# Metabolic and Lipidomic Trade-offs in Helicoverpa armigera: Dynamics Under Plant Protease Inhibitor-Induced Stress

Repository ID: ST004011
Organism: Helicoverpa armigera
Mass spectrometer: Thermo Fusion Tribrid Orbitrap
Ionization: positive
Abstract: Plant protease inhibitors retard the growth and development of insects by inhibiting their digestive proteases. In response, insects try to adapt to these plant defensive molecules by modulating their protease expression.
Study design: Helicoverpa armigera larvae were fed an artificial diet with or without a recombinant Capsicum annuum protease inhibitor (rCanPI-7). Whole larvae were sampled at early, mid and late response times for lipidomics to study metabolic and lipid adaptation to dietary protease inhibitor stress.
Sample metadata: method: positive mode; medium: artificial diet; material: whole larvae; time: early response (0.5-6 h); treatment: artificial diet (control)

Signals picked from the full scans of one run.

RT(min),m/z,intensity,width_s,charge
5.57,638.333,6.0e4,16,-
5.57,450.355,5.1e4,15,-
5.57,978.622,3.9e4,24,1
5.57,740.482,3.9e4,9,-
5.60,336.324,2.0e5,18,1
5.60,415.234,1.9e5,22,1
5.60,483.221,1.8e5,15,1
5.60,745.509,1.0e5,11,1
5.60,551.208,9.4e4,16,1
5.60,364.340,5.9e4,22,-
5.60,450.389,5.5e4,11,-
5.60,629.474,5.2e4,15,1
5.60,866.594,5.1e4,22,-
5.60,686.569,4.5e4,11,-
5.63,331.282,2.5e5,16,1
5.63,848.560,7.4e4,46,-
5.63,622.464,6.7e4,46,-
5.63,696.501,5.7e4,40,-
5.63,348.308,4.3e4,20,-
5.66,709.555,3.1e5,11,1
5.66,380.283,1.7e5,9,-
5.66,672.522,1.3e5,161,-
5.66,357.297,1.0e5,26,1
5.66,505.203,5.6e4,16,-
5.66,468.365,4.5e4,20,-
5.66,712.585,4.4e4,9,-
5.66,490.347,4.1e4,11,-
5.66,771.524,4.0e4,9,-
5.66,808.566,3.9e4,16,1
5.69,295.261,7.3e5,13,1
5.69,263.235,4.4e5,15,1
5.69,281.246,2.1e5,15,1
5.69,394.329,1.9e5,18,1
5.69,299.256,1.5e5,15,1
5.69,341.303,1.2e5,15,-
5.69,834.580,1.1e5,31,-
5.69,330.298,1.0e5,18,-
5.69,645.468,7.4e4,35,-
5.69,735.570,6.5e4,9,1
5.69,354.298,5.8e4,16,-
5.69,386.324,5.3e4,15,-
5.69,416.311,5.0e4,15,-
5.69,596.375,4.0e4,18,-
5.72,335.253,1.8e5,11,-
5.72,515.370,7.6e4,13,1
5.72,357.276,5.8e4,9,-
5.72,343.261,5.4e4,11,-
5.72,409.344,4.8e4,13,-
5.72,369.276,4.6e4,11,-
5.72,411.323,4.2e4,11,-
5.72,358.329,4.0e4,11,-
5.75,560.427,6.3e5,9,1
5.75,553.326,3.7e5,15,1
5.75,559.407,2.7e5,15,-
5.75,425.339,1.6e5,13,1
5.75,225.147,1.6e5,13,1
5.75,373.308,1.2e5,16,1
5.75,419.328,1.1e5,13,1
5.75,546.412,1.0e5,9,-
5.75,355.261,6.9e4,13,-
5.75,275.199,3.9e4,18,-
5.78,489.258,1.4e5,16,1
5.78,519.362,6.2e4,16,-
5.78,835.584,5.7e4,33,-
5.78,445.365,4.2e4,15,-
5.78,667.976,4.1e4,7,-
5.78,497.359,3.8e4,11,-
5.81,812.539,4.2e5,44,1
5.81,467.276,2.7e5,18,1
5.81,628.496,1.7e5,157,-
5.81,319.188,1.6e5,18,-
5.81,723.548,1.4e5,18,1
5.81,543.329,5.5e4,29,-
5.81,395.240,4.8e4,20,-
5.81,848.625,4.2e4,91,-
5.84,421.251,3.1e5,18,1
5.84,832.566,2.5e5,44,-
5.84,559.333,2.4e5,17,1
5.84,547.357,1.8e5,15,1
5.84,542.402,1.2e5,18,1
5.84,834.521,1.2e5,29,1
5.84,806.549,9.8e4,44,1
5.84,560.411,9.2e4,16,-
5.84,770.493,7.1e4,20,-
5.84,852.532,6.9e4,35,-
5.84,643.415,4.5e4,24,-
5.87,667.412,1.6e5,22,-
5.87,716.548,1.2e5,137,-
5.87,546.350,1.2e5,13,-
5.87,593.475,1.1e5,31,1
5.87,745.530,7.5e4,18,1
5.87,347.313,7.0e4,112,-
5.87,544.334,6.8e4,17,-
5.87,542.318,5.3e4,24,-
5.87,822.544,4.5e4,28,-
5.87,645.964,4.5e4,7,2
5.87,849.563,4.4e4,40,-
5.87,826.516,4.2e4,33,-
5.87,383.328,4.1e4,28,-
5.87,507.365,4.0e4,33,-
5.87,659.128,3.7e4,26,-
5.90,645.430,7.6e5,24,1
5.90,379.279,7.2e5,17,-
5.90,271.240,3.0e5,13,1
5.90,1023.756,2.8e5,9,1
5.90,341.282,2.5e5,13,1
5.90,255.209,2.2e5,13,-
5.90,295.225,2.1e5,44,1
5.90,559.443,1.7e5,13,1
5.90,323.271,1.6e5,13,1
5.90,297.256,1.6e5,13,1
5.90,589.443,1.5e5,22,1
5.90,633.467,1.4e5,35,1
5.90,423.345,1.3e5,13,1
5.90,259.204,9.5e4,13,-
5.90,656.495,8.3e4,9,-
5.90,606.469,8.1e4,33,1
5.90,367.354,8.0e4,15,-
5.90,231.209,7.9e4,24,-
5.90,611.424,7.4e4,28,1
5.90,441.250,7.1e4,24,-
5.90,245.225,7.0e4,26,-
5.90,308.293,6.8e4,15,-
5.90,458.397,6.6e4,11,-
5.90,253.193,6.4e4,11,-
5.90,395.253,6.4e4,18,-
5.90,1185.303,6.2e4,22,-
5.90,261.219,6.0e4,20,-
5.90,489.354,5.7e4,29,-
5.90,381.312,5.7e4,7,-
5.90,227.178,5.6e4,11,-
5.90,359.328,5.6e4,9,-
5.90,315.266,5.5e4,9,-
5.90,271.204,5.0e4,11,-
5.90,417.333,5.0e4,22,-
5.90,788.503,4.8e4,13,-
5.90,523.154,4.7e4,24,-
5.90,1189.633,4.6e4,9,3
5.90,299.271,4.5e4,9,-
5.90,291.230,4.4e4,15,-
5.90,509.237,4.3e4,27,-
5.90,500.407,4.0e4,11,-
5.90,681.480,3.8e4,212,-
5.90,743.514,3.8e4,17,-
5.93,483.380,9.2e5,15,1
5.93,273.219,8.3e5,13,1
5.93,629.435,7.4e5,33,1
5.93,325.287,3.7e5,13,1
5.93,257.225,3.7e5,13,1
5.93,337.287,3.7e5,11,1
5.93,447.266,3.4e5,13,1
5.93,591.360,3.3e5,13,1
5.93,465.370,3.1e5,13,1
5.93,395.365,3.0e5,13,1
5.93,393.349,2.9e5,11,1
5.93,355.297,2.7e5,13,1
5.93,283.240,2.5e5,13,1
5.93,269.225,2.4e5,13,1
5.93,411.359,2.2e5,11,1
5.93,365.318,1.9e5,13,1
5.93,828.533,1.8e5,40,1
5.93,281.224,1.6e5,13,-
5.93,295.240,1.6e5,13,1
5.93,341.318,1.6e5,13,1
5.93,327.302,1.6e5,13,-
5.93,367.297,1.5e5,13,1
5.93,349.287,1.5e5,13,-
5.93,309.256,1.4e5,11,-
5.93,833.569,1.4e5,40,-
5.93,299.235,1.4e5,13,-
5.93,353.318,1.3e5,11,-
5.93,301.251,1.3e5,13,-
5.93,287.235,1.3e5,13,-
5.93,311.271,1.3e5,13,-
5.93,313.250,1.3e5,15,1
5.93,721.532,1.2e5,18,1
5.93,275.235,1.2e5,13,-
5.93,327.266,1.1e5,15,-
5.93,379.333,1.1e5,15,1
5.93,329.282,1.0e5,11,-
5.93,488.308,9.3e4,11,-
5.93,343.297,9.1e4,15,1
5.93,267.209,9.0e4,13,-
5.93,339.302,8.7e4,15,-
5.93,259.240,8.7e4,13,-
5.93,560.439,8.6e4,13,-
5.93,229.193,8.4e4,13,-
5.93,455.166,8.1e4,18,-
5.93,623.449,7.3e4,15,-
5.93,661.404,7.0e4,28,1
5.93,243.209,6.8e4,15,-
5.93,335.271,6.3e4,11,-
5.93,285.256,6.2e4,11,-
5.93,363.302,6.0e4,15,-
5.93,241.193,5.9e4,15,-
5.93,353.281,5.8e4,15,-
5.93,804.600,5.7e4,110,-
5.93,313.287,5.6e4,11,-
5.93,381.349,5.4e4,7,-
5.93,836.584,4.9e4,33,-
5.93,289.251,4.7e4,9,-
5.93,284.868,4.5e4,177,-
5.93,1185.637,4.4e4,22,-
5.93,874.781,4.4e4,35,-
5.93,631.489,4.2e4,11,-
5.93,791.588,4.0e4,95,-
5.93,761.577,3.9e4,71,-
5.93,643.452,3.7e4,13,-
5.96,466.326,4.5e5,15,1
5.96,532.433,1.7e5,20,1
5.96,626.497,1.7e5,40,1
5.96,678.490,1.2e5,29,1
5.96,681.509,9.0e4,44,-
5.96,285.219,7.6e4,11,-
5.96,359.292,6.9e4,18,-
5.96,423.337,6.6e4,9,-
5.96,1184.301,5.7e4,20,3
5.96,591.141,5.4e4,20,-
5.96,510.290,4.8e4,9,-
5.96,786.523,4.3e4,26,-
5.96,333.165,4.3e4,55,-
6.00,544.360,8.5e5,15,1
6.00,854.547,8.1e4,26,1
6.00,601.436,6.5e4,11,2
6.00,668.415,5.7e4,26,-
6.00,725.504,5.1e4,16,-
6.00,571.432,5.0e4,28,-
6.00,864.578,5.0e4,33,-
6.00,373.230,4.5e4,22,-
6.00,804.548,4.1e4,29,-
6.03,527.333,4.6e5,17,1
6.03,533.277,2.1e5,13,1
6.03,651.417,1.5e5,26,1
6.03,685.511,1.1e5,22,-
6.03,607.453,1.0e5,38,1
6.03,701.506,1.0e5,15,1
6.03,311.183,9.6e4,48,-
6.03,686.515,8.2e4,24,-
6.03,780.548,7.4e4,49,-
6.03,534.413,6.2e4,13,-
6.03,1184.969,6.1e4,20,-
6.03,579.423,5.1e4,11,2
6.06,339.287,1.1e5,31,1
6.06,609.469,5.4e4,38,-
6.06,538.428,3.9e4,15,-
6.06,572.391,3.7e4,16,-
6.09,408.306,9.9e5,15,1
6.09,562.479,2.2e5,13,1
6.09,468.342,1.6e5,15,1
6.09,266.171,7.5e4,15,-
6.09,548.455,7.1e4,18,-
6.09,635.422,6.0e4,31,1
6.09,557.410,5.8e4,13,2
6.09,647.447,4.2e4,20,-
6.09,850.515,3.8e4,28,-
6.12,631.452,1.9e5,37,1
6.12,431.382,1.3e5,15,1
6.12,730.484,8.6e4,9,1
6.12,668.505,6.5e4,40,-
6.12,535.397,5.3e4,13,-
6.12,628.511,5.1e4,38,1
6.12,645.409,4.8e4,38,-
6.12,652.495,3.7e4,20,-
6.15,656.507,6.9e4,27,1
6.15,689.492,5.6e4,44,-
6.15,673.525,5.2e4,129,-
6.15,735.440,5.0e4,9,-
6.15,494.402,4.2e4,15,-
6.18,538.383,8.9e4,15,1
6.18,652.511,6.4e4,38,1
6.18,651.490,5.2e4,33,-
6.18,406.290,3.9e4,13,-
6.18,705.487,3.8e4,60,-
6.21,717.551,4.4e4,148,-
6.24,513.384,4.2e4,13,-
6.24,450.376,4.0e4,14,-
6.27,790.555,1.2e5,33,-
6.27,683.445,9.0e4,38,1
6.27,661.462,7.4e4,33,-
6.27,386.397,5.5e4,13,-
6.27,838.553,4.8e4,46,-
6.27,615.457,3.9e4,18,-
6.30,491.371,5.6e4,14,-
6.33,372.345,1.0e5,14,1
6.33,394.327,1.0e5,13,1
6.36,411.305,5.5e4,16,-
6.39,421.344,9.5e5,11,1
6.39,439.354,3.8e5,13,1
6.39,517.364,9.4e4,13,1
6.39,422.300,7.5e4,70,-
6.39,546.412,5.4e4,11,-
6.39,551.367,5.3e4,9,-
6.39,310.308,4.9e4,16,-
6.39,387.301,3.7e4,13,-
6.42,537.331,3.9e5,13,1
6.42,544.433,3.4e5,11,1
6.42,543.412,2.9e5,13,1
6.42,409.344,5.8e4,11,1
6.42,530.417,5.6e4,13,1
6.42,702.859,4.6e4,55,-
6.42,339.302,4.2e4,11,-
6.42,403.333,3.8e4,11,-
6.45,430.361,2.0e5,14,1
6.45,518.311,1.5e5,16,1
6.45,266.171,7.3e4,13,-
6.45,492.881,5.3e4,62,-
6.45,340.391,4.7e4,20,-
6.45,414.865,4.3e4,64,-
6.48,424.280,1.7e5,13,1
6.48,455.331,1.6e5,13,-
6.48,431.381,1.5e5,13,1
6.48,409.290,1.2e5,18,1
6.48,453.327,9.4e4,11,1
6.48,362.301,7.2e4,11,-
6.48,367.279,5.6e4,16,-
6.51,560.868,3.7e4,55,-
6.54,830.549,6.3e5,22,1
6.54,531.362,6.5e4,16,1
6.57,537.388,4.4e5,11,1
6.57,559.443,6.4e4,9,1
6.57,560.464,5.5e4,9,-
6.57,526.407,3.7e4,18,1
6.60,565.361,8.8e5,13,1
6.60,543.379,2.6e5,13,1
6.60,553.362,8.8e4,11,1
6.60,413.317,8.2e4,13,-
6.60,581.335,7.1e4,11,1
6.60,347.290,3.9e4,16,-
6.63,328.319,2.7e5,13,1
6.63,325.308,1.6e5,14,1
6.63,654.328,5.3e4,14,1
6.63,637.301,5.0e4,13,1
6.63,350.300,4.4e4,14,-
6.63,334.308,3.8e4,29,-
6.66,351.323,6.3e4,16,1
6.66,692.831,4.6e4,44,-
6.69,293.245,4.8e4,30,-
6.69,356.907,3.9e4,81,-
6.72,566.885,7.9e4,70,-
6.72,724.551,5.1e4,26,-
6.75,565.289,8.8e4,18,1
6.75,309.201,5.0e4,40,-
6.78,549.315,3.5e5,44,1
6.78,571.371,7.8e4,22,-
6.78,579.267,6.8e4,15,1
6.78,429.402,4.3e4,60,-
6.78,715.241,4.2e4,15,-
6.81,685.461,3.3e5,22,1
6.81,647.253,1.4e5,13,1
6.81,572.391,1.2e5,18,-
6.81,428.382,9.3e4,62,1
6.81,703.451,5.8e4,28,-
6.84,450.376,5.6e5,13,1
6.84,687.477,4.2e5,22,1
6.84,471.305,3.3e5,11,1
6.84,433.349,2.5e5,11,1
6.84,521.378,1.7e5,15,-
6.84,642.297,1.6e5,11,1
6.84,511.280,1.6e5,21,1
6.84,226.950,7.9e4,114,-
6.84,495.362,6.9e4,22,-
6.84,703.472,6.8e4,30,-
6.84,904.523,6.3e4,13,-
6.84,636.516,5.3e4,34,-
6.84,678.467,5.3e4,19,-
6.84,455.312,4.3e4,9,-
6.84,679.471,4.0e4,26,-
6.88,682.521,8.7e5,15,1
6.88,415.339,6.6e5,11,1
6.88,573.448,6.5e5,26,1
6.88,680.505,4.7e5,24,1
6.88,834.521,4.5e5,30,1
6.88,591.458,4.0e5,23,1
6.88,689.493,3.8e5,28,1
6.88,635.422,3.6e5,22,1
6.88,523.357,3.0e5,9,1
6.88,923.499,2.8e5,37,1
6.88,613.479,2.6e5,13,-
6.88,523.318,2.3e5,9,-
6.88,852.531,1.9e5,13,1
6.88,518.402,1.6e5,11,1
6.88,557.453,1.6e5,19,1
6.88,284.293,1.6e5,21,1
6.88,626.497,1.3e5,33,1
6.88,631.452,1.2e5,30,1
6.88,516.423,1.2e5,11,1
6.88,545.339,1.1e5,9,-
6.88,311.183,1.1e5,46,-
6.88,628.511,9.3e4,35,1
6.88,373.230,8.9e4,13,-
6.88,396.345,7.7e4,9,-
6.88,687.528,7.2e4,13,1
6.88,727.519,7.1e4,13,1
6.88,750.583,6.3e4,13,1
6.88,745.531,5.9e4,37,-
6.88,657.404,5.8e4,24,-
6.88,698.516,5.8e4,32,-
6.88,509.380,5.8e4,15,-
6.88,629.414,5.7e4,24,-
6.88,678.490,5.4e4,15,-
